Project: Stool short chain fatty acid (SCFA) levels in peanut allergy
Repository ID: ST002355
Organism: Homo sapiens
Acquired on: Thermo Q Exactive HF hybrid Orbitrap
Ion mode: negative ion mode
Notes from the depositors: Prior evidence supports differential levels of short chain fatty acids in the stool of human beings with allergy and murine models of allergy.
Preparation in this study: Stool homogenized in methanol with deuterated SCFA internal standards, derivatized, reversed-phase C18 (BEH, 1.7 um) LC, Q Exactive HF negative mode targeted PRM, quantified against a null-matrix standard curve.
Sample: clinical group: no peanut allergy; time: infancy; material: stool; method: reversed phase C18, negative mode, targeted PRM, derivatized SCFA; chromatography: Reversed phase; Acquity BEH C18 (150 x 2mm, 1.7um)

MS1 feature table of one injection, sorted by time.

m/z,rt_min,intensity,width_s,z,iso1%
283.9474,8.80,7.4e3,11,-,-
230.9000,8.80,6.5e3,3,-,-
253.0308,8.80,6.0e3,1,-,-
202.9182,8.80,5.5e3,3,-,-
305.0073,8.80,1.8e4,33,-,-
213.1040,8.80,1.4e4,4,-,-
298.8878,8.80,6.7e3,6,-,-
217.0293,8.80,5.7e3,3,-,-
170.9869,8.80,1.4e4,5,-,-
346.9979,8.80,6.3e3,4,-,-
190.9934,8.81,1.9e4,17,-,-
365.7718,8.81,1.8e4,3,-,-
300.9921,8.81,1.4e4,36,-,-
267.0266,8.81,6.7e3,15,-,-
429.8604,8.82,6.1e3,8,-,-
380.1835,8.82,8.5e3,4,-,-
311.0166,8.82,5.5e3,10,-,-
455.0966,8.83,1.3e4,3,-,-
361.0137,8.83,7.3e3,24,-,-
212.9980,8.83,6.2e3,3,-,-
164.0459,8.83,6.0e3,2,-,-
187.0066,8.83,5.8e3,2,-,-
215.0135,8.83,5.6e3,7,-,-
255.1242,8.83,1.2e4,3,-,-
442.8947,8.83,9.2e3,3,-,-
376.9043,8.83,5.6e3,2,-,-
170.9868,8.83,1.2e4,2,-,-
207.0248,8.83,6.8e3,5,-,-
472.1595,8.84,1.6e4,3,-,-
415.0220,8.84,5.4e3,2,-,-
386.9906,8.84,8.1e3,16,-,-
324.8593,8.84,6.1e3,5,-,-
227.1289,8.84,6.0e3,3,-,-
230.9000,8.84,5.9e3,2,-,-
201.1130,8.84,5.8e3,5,-,-
216.0131,8.85,6.6e3,9,-,-
257.9193,8.85,5.6e3,6,-,-
182.9769,8.85,5.4e3,9,-,-
243.0063,8.85,1.4e4,43,-,-
154.8978,8.85,6.9e3,8,-,-
222.9111,8.85,6.8e3,21,-,-
155.9308,8.85,6.3e3,5,-,-
364.8784,8.85,5.4e3,2,-,-
261.0997,8.86,9.8e3,2,-,-
174.9974,8.86,8.7e3,20,-,-
356.0239,8.86,6.3e3,8,-,-
168.9804,8.86,6.1e3,5,-,-
185.0063,8.86,5.9e3,10,-,-
312.9734,8.86,8.8e3,7,-,-
186.9984,8.86,6.2e3,2,-,-
207.0049,8.86,5.9e3,11,-,-
320.9042,8.86,5.4e3,3,-,-
327.1105,8.87,2.2e4,3,-,-
201.9059,8.87,1.7e4,63,-,-
170.9868,8.87,1.3e4,5,-,-
185.0027,8.87,7.2e3,24,-,-
199.0022,8.87,7.2e3,19,-,-
304.9178,8.87,7.1e3,21,-,-
192.8901,8.87,5.5e3,4,-,-
307.1053,8.87,1.0e4,3,-,-
235.0036,8.87,5.8e3,7,-,-
255.0065,8.87,5.5e3,7,-,-
397.0311,8.87,6.2e3,8,-,-
181.0094,8.87,6.0e3,12,-,-
183.0066,8.87,5.6e3,3,-,-
157.0499,8.88,5.5e3,16,-,-
262.9927,8.88,2.5e4,17,-,-
152.9777,8.88,6.4e3,5,-,-
219.0450,8.89,1.3e4,49,-,-
285.1516,8.89,8.7e3,3,-,-
411.0106,8.89,5.7e3,14,-,-
469.2275,8.89,9.4e3,3,-,-
283.9474,8.89,7.8e3,7,-,-
206.9885,8.90,2.4e4,125,-,-
338.9890,8.90,7.8e3,8,-,-
314.8746,8.90,5.5e3,4,-,-
311.0167,8.90,6.7e3,8,-,-
256.9857,8.90,6.3e3,9,-,-
387.0105,8.90,5.7e3,7,-,-
347.0138,8.91,5.7e3,4,-,-
234.9838,8.91,5.6e3,2,-,-
208.0726,8.92,7.0e3,5,-,-
164.9963,8.92,6.8e3,4,-,-
196.9546,8.92,5.4e3,2,-,-
464.1179,8.92,1.3e4,3,-,-
207.0509,8.92,7.0e3,8,-,-
301.0321,8.93,6.5e3,3,-,-
192.8901,8.93,6.2e3,2,-,-
292.9094,8.93,6.1e3,2,-,-
162.9986,8.93,5.6e3,2,-,-
189.9208,8.94,1.2e4,61,-,-
317.0434,8.94,5.9e3,12,-,-
186.9984,8.94,5.7e3,2,-,-
349.0297,8.94,5.6e3,6,-,-
377.0450,8.94,5.5e3,2,-,-
217.0293,8.94,5.5e3,3,-,-
345.0185,8.94,5.4e3,2,-,-
237.1109,8.94,1.4e4,5,-,-
263.0153,8.94,6.9e3,24,-,-
452.1949,8.95,1.4e4,3,-,-
302.8995,8.95,9.5e3,59,-,-
308.9167,8.95,9.5e3,60,-,-
201.1130,8.95,6.9e3,13,-,-
393.0201,8.95,6.9e3,4,-,-
317.8308,8.96,8.7e3,60,-,-
164.9283,8.96,8.1e3,13,-,-
237.0769,8.96,6.8e3,4,-,-
267.8484,8.96,2.1e4,61,-,-
294.0105,8.96,1.1e4,25,-,-
320.8914,8.96,1.1e4,59,-,-
356.0238,8.96,5.4e3,3,-,-
173.0814,8.97,7.1e3,50,-,-
164.0459,8.97,5.5e3,6,-,-
336.1684,8.97,9.5e3,2,-,-
159.1020,8.97,8.5e3,13,-,-
298.8879,8.97,5.9e3,7,-,-
327.9925,8.97,6.7e3,4,-,-
295.0215,8.97,6.4e3,14,-,-
437.0807,8.97,5.8e3,2,-,-
435.0833,8.98,1.5e4,3,-,-
478.1299,8.98,1.2e4,3,-,-
307.8754,8.98,6.6e3,13,-,-
346.9979,8.98,6.3e3,6,-,-
274.9929,8.98,5.5e3,2,-,-
318.9827,8.98,5.4e3,4,-,-
154.0139,8.99,5.7e3,4,-,-
469.2817,8.99,5.5e3,2,-,-
258.1894,8.99,8.6e3,3,-,-
168.0297,8.99,6.6e3,14,-,-
230.9001,8.99,6.0e3,3,-,-
377.1030,8.99,6.0e3,2,-,-
259.8563,9.00,5.4e3,3,-,-
355.0039,9.00,6.0e3,3,-,-
256.1798,9.01,8.6e3,2,-,-
175.9682,9.01,7.2e3,49,-,-
379.0406,9.01,6.0e3,9,-,-
433.0127,9.01,5.7e3,6,-,-
229.9941,9.01,7.5e3,5,-,-
218.8538,9.01,5.4e3,3,-,-
190.9933,9.01,2.1e4,16,-,-
277.0118,9.01,9.1e3,30,-,-
318.8754,9.01,6.8e3,16,-,-
317.0434,9.01,5.7e3,2,-,-
186.8877,9.01,5.7e3,2,-,-
477.0388,9.01,5.4e3,3,-,-
189.8886,9.01,5.4e3,2,-,-
192.8901,9.02,6.4e3,12,-,-
346.9978,9.02,6.0e3,2,-,-
207.0510,9.02,5.6e3,6,-,-
225.9160,9.02,5.3e3,2,-,-
337.1875,9.02,1.3e4,4,-,-
281.0259,9.02,6.9e3,11,-,-
322.9777,9.03,8.4e3,24,-,-
208.0726,9.03,8.1e3,8,-,-
256.8467,9.03,8.0e3,21,-,-
221.8425,9.03,6.1e3,3,-,-
185.0274,9.03,5.4e3,5,-,-
207.0049,9.03,7.6e3,4,-,-
307.8755,9.03,5.5e3,3,-,-
215.0136,9.04,6.0e3,14,-,-
314.8746,9.04,5.6e3,4,-,-
208.9841,9.04,1.4e4,26,-,-
164.0459,9.04,7.6e3,5,-,-
257.9193,9.04,6.8e3,4,-,-
307.8910,9.04,6.7e3,11,-,-
294.9990,9.04,6.5e3,8,-,-
378.1678,9.05,1.8e4,3,-,-
235.9911,9.05,1.7e4,14,-,-
259.8166,9.05,1.4e4,59,-,-
369.0196,9.05,7.1e3,13,-,-
367.0404,9.05,6.7e3,4,-,-
227.9668,9.05,6.1e3,18,-,-
245.0049,9.05,7.2e3,14,-,-
214.9941,9.05,6.2e3,11,-,-
164.9963,9.05,6.1e3,3,-,-
159.1020,9.06,5.7e3,2,-,-
229.9011,9.06,5.4e3,3,-,-
256.9857,9.06,7.6e3,10,-,-
309.8803,9.06,7.3e3,4,-,-
249.0195,9.06,6.6e3,6,-,-
388.1834,9.07,1.4e4,3,-,-
452.1949,9.07,1.3e4,3,-,-
292.9871,9.07,1.1e4,17,-,-
342.1775,9.08,1.0e4,2,-,-
299.0269,9.08,7.0e3,2,-,-
207.9847,9.08,6.3e3,13,-,-
345.0325,9.08,6.2e3,2,-,-
322.8875,9.08,6.0e3,2,-,-
471.2432,9.08,1.2e4,3,-,-
356.0239,9.08,6.4e3,5,-,-
336.1685,9.08,6.2e3,2,-,-
288.9370,9.08,6.0e3,6,-,-
421.0137,9.08,5.8e3,2,-,-
253.1084,9.09,1.7e4,9,-,-
259.8563,9.09,6.1e3,6,-,-
216.9928,9.09,1.7e4,35,-,-
308.1623,9.09,6.6e3,2,-,-
269.0258,9.09,6.4e3,5,-,-
184.0077,9.09,6.0e3,2,-,-
196.9546,9.09,5.7e3,4,-,-
308.1568,9.09,1.6e4,3,-,-
374.2040,9.09,7.3e3,2,-,-
329.0436,9.10,6.2e3,4,-,-
283.1348,9.10,8.9e3,2,-,-
297.0170,9.10,6.6e3,3,-,-
222.9111,9.10,6.2e3,9,-,-
436.8780,9.10,5.8e3,2,-,-
291.1667,9.10,5.4e3,1,-,-
346.9977,9.11,7.5e3,2,-,-
307.8752,9.11,5.4e3,3,-,-
261.0169,9.11,1.4e4,24,-,-
212.9107,9.12,7.3e3,30,-,-
314.8743,9.12,5.9e3,2,-,-
243.1480,9.12,5.6e3,2,-,-
477.0388,9.12,5.5e3,5,-,-
453.2865,9.12,1.5e4,3,-,-
181.9759,9.12,1.4e4,27,-,-
152.9776,9.12,6.1e3,6,-,-
186.8876,9.12,5.7e3,3,-,-
184.9180,9.12,5.4e3,2,-,-
262.0471,9.13,9.0e3,3,-,-
248.0045,9.13,8.5e3,20,-,-
345.0184,9.13,6.5e3,11,-,-
324.1760,9.13,2.4e4,3,-,-
252.0626,9.13,7.1e3,2,-,-
333.8984,9.13,5.7e3,2,-,-
196.9544,9.13,5.5e3,2,-,-
235.8614,9.14,1.8e4,21,-,-
344.9794,9.14,1.7e4,15,-,-
376.9863,9.14,6.5e3,3,-,-
321.0382,9.15,7.7e3,23,-,-
245.0047,9.15,7.0e3,2,-,-
158.8924,9.15,6.7e3,5,-,-
321.1573,9.15,1.1e4,3,-,-
171.0657,9.15,7.1e3,8,-,-
374.0143,9.15,6.3e3,4,-,-
318.8754,9.15,6.1e3,5,-,-
364.8782,9.15,6.0e3,4,-,-
160.9348,9.15,1.7e4,63,-,-
174.9975,9.15,9.0e3,6,-,-
284.9970,9.15,6.6e3,7,-,-
226.9007,9.15,6.4e3,19,-,-
249.0157,9.15,5.6e3,5,-,-
350.0975,9.16,1.1e4,3,-,-
311.0167,9.16,6.9e3,10,-,-
283.0579,9.16,6.5e3,9,-,-
195.0031,9.16,5.7e3,2,-,-
354.0405,9.16,1.4e4,3,-,-
312.9732,9.16,1.1e4,6,-,-
342.0080,9.16,9.7e3,35,-,-
316.9870,9.16,7.7e3,55,-,-
350.8589,9.16,7.2e3,11,-,-
269.0258,9.16,5.4e3,1,-,-
233.9470,9.17,7.4e3,3,-,-
343.0229,9.17,7.3e3,7,-,-
339.0284,9.17,6.3e3,4,-,-
151.0393,9.17,2.3e4,18,-,-
326.1882,9.17,1.4e4,11,-,-
155.8734,9.17,1.0e4,61,-,-
174.9981,9.17,7.6e3,2,-,-
379.0403,9.17,7.1e3,6,-,-
421.0130,9.17,5.5e3,4,-,-
304.0919,9.18,1.1e4,3,-,-
340.2038,9.18,7.4e3,21,-,-
185.0027,9.18,6.9e3,14,-,-
230.9000,9.18,6.0e3,3,-,-
191.0194,9.18,9.1e3,6,-,-
196.8850,9.18,7.0e3,4,-,-
196.9216,9.19,1.6e4,63,-,-
492.1455,9.19,1.1e4,2,-,-
481.0138,9.19,9.5e3,31,-,-
257.0021,9.19,7.9e3,49,-,-
267.0264,9.19,7.9e3,6,-,-
345.0182,9.19,7.3e3,3,-,-
267.0101,9.19,1.1e4,15,-,-
329.0072,9.19,1.0e4,15,-,-
325.9016,9.19,1.0e4,17,-,-
295.0213,9.19,7.7e3,5,-,-
224.9956,9.20,9.4e3,2,-,-
482.2731,9.20,8.1e3,1,-,-
367.0039,9.21,2.2e4,12,-,-
263.0122,9.21,1.6e4,7,-,-
255.0064,9.21,1.5e4,3,-,-
361.8730,9.21,1.3e4,62,-,-
301.0484,9.21,1.5e4,17,-,-
214.9937,9.21,1.4e4,3,-,-
385.0310,9.21,1.3e4,8,-,-
449.0074,9.21,1.1e4,25,-,-
380.9996,9.21,9.9e3,4,-,-
225.0155,9.21,2.5e4,10,-,-
347.0339,9.21,2.1e4,5,-,-
271.0215,9.21,2.0e4,23,-,-
463.0229,9.21,1.8e4,2,-,-
285.0169,9.22,2.1e4,6,-,-
284.1317,9.22,2.1e4,4,-,-
487.1791,9.22,2.0e4,3,-,-
265.0109,9.22,2.0e4,3,-,-
228.9029,9.22,1.4e4,6,-,-
384.9948,9.22,1.3e4,10,-,-
338.9888,9.23,2.5e4,10,-,-
235.0202,9.23,2.3e4,6,-,-
354.0789,9.23,2.2e4,4,-,-
292.1634,9.23,2.1e4,4,-,-
329.1933,9.23,1.8e4,3,-,-
466.9974,9.23,1.5e4,3,-,-
327.0851,9.23,1.5e4,4,-,-
423.1668,9.24,2.1e4,3,-,-
457.0647,9.24,1.8e4,3,-,-
298.9962,9.24,1.8e4,5,-,-
300.9026,9.24,1.7e4,11,-,-
353.0884,9.24,1.7e4,3,-,-
198.9224,9.24,1.5e4,9,-,-
348.9934,9.24,1.3e4,21,-,-
403.0221,9.24,1.1e4,6,-,-
289.0321,9.25,2.5e4,25,-,-
289.1539,9.25,2.4e4,2,-,-
347.0546,9.25,2.2e4,5,-,-
235.9902,9.25,2.0e4,9,-,-
283.2192,9.25,1.9e4,3,-,-
170.9869,9.25,1.7e4,5,-,-
325.0870,9.25,1.6e4,4,-,-
228.9085,9.25,1.6e4,4,-,-
300.9922,9.25,2.5e4,6,-,-
254.9897,9.25,1.7e4,9,-,-
405.2653,9.26,1.9e4,2,-,-
319.0228,9.26,1.5e4,18,-,-
241.8922,9.26,1.4e4,13,-,-
241.1358,9.26,2.1e4,4,-,-
334.9979,9.26,1.8e4,4,-,-
172.9407,9.26,1.6e4,14,-,-
159.8931,9.26,1.2e4,9,-,-
451.2710,9.27,2.4e4,3,-,-
164.9282,9.27,1.6e4,2,-,-
182.8996,9.27,1.9e4,13,-,-
265.9511,9.27,1.6e4,13,-,-
292.9872,9.27,1.4e4,2,-,-
301.0484,9.27,1.2e4,12,-,-
224.9213,9.27,1.1e4,12,-,-
152.0345,9.27,1.6e4,4,-,-
431.0165,9.27,1.5e4,10,-,-
315.8337,9.27,1.4e4,13,-,-
173.0225,9.27,1.1e4,7,-,-
187.8884,9.27,1.1e4,13,-,-
161.8933,9.27,9.4e3,8,-,-
162.8384,9.27,9.2e3,12,-,-
315.0077,9.28,1.2e4,8,-,-
395.0154,9.28,9.2e3,2,-,-
261.0168,9.28,9.2e3,2,-,-
230.9000,9.28,7.3e3,5,-,-
197.0756,9.28,6.6e3,2,-,-
160.9820,9.28,6.2e3,2,-,-
382.1454,9.28,1.8e4,2,-,-
168.0296,9.28,1.7e4,13,-,-
199.8047,9.28,1.4e4,13,-,-
294.9987,9.28,1.3e4,8,-,-
336.1399,9.28,1.1e4,2,-,-
164.8954,9.28,8.9e3,3,-,-
427.0417,9.28,8.0e3,12,-,-
215.1288,9.29,1.8e4,4,-,-
481.0136,9.29,1.1e4,12,-,-
250.1451,9.29,1.0e4,9,-,-
153.8678,9.29,9.3e3,2,-,-
154.9180,9.29,9.0e3,4,-,-
443.0169,9.29,6.1e3,4,-,-
165.0187,9.29,1.2e4,16,-,-
160.8413,9.29,9.7e3,13,-,-
219.8454,9.29,8.6e3,10,-,-
193.9264,9.29,7.8e3,12,-,-
295.0214,9.29,7.5e3,11,-,-
393.0200,9.29,7.4e3,11,-,-
281.0259,9.29,7.4e3,2,-,-
226.9008,9.29,6.0e3,1,-,-
267.8484,9.30,1.7e4,13,-,-
304.0919,9.30,1.4e4,3,-,-
263.0123,9.30,1.4e4,4,-,-
350.0975,9.30,1.1e4,3,-,-
150.9461,9.30,9.2e3,12,-,-
379.0405,9.30,8.2e3,8,-,-
375.1854,9.30,8.0e3,2,-,-
495.0294,9.30,7.8e3,9,-,-
312.1725,9.30,7.2e3,3,-,-
187.0383,9.30,6.9e3,9,-,-
257.0020,9.30,5.8e3,2,-,-
240.9288,9.30,1.6e4,12,-,-
304.9144,9.30,1.1e4,12,-,-
306.9827,9.30,9.3e3,12,-,-
230.9875,9.30,8.7e3,5,-,-
318.8754,9.30,7.1e3,4,-,-
361.8730,9.31,1.2e4,12,-,-
172.8296,9.31,1.1e4,4,-,-
225.1497,9.31,1.0e4,7,-,-
350.9890,9.31,8.5e3,5,-,-
191.0194,9.31,8.5e3,6,-,-
219.8625,9.31,7.7e3,10,-,-
347.0138,9.31,6.4e3,4,-,-
360.9698,9.31,5.6e3,1,-,-
356.0239,9.31,5.5e3,2,-,-
354.0404,9.31,1.3e4,3,-,-
209.9188,9.31,8.1e3,12,-,-
219.0085,9.31,7.1e3,9,-,-
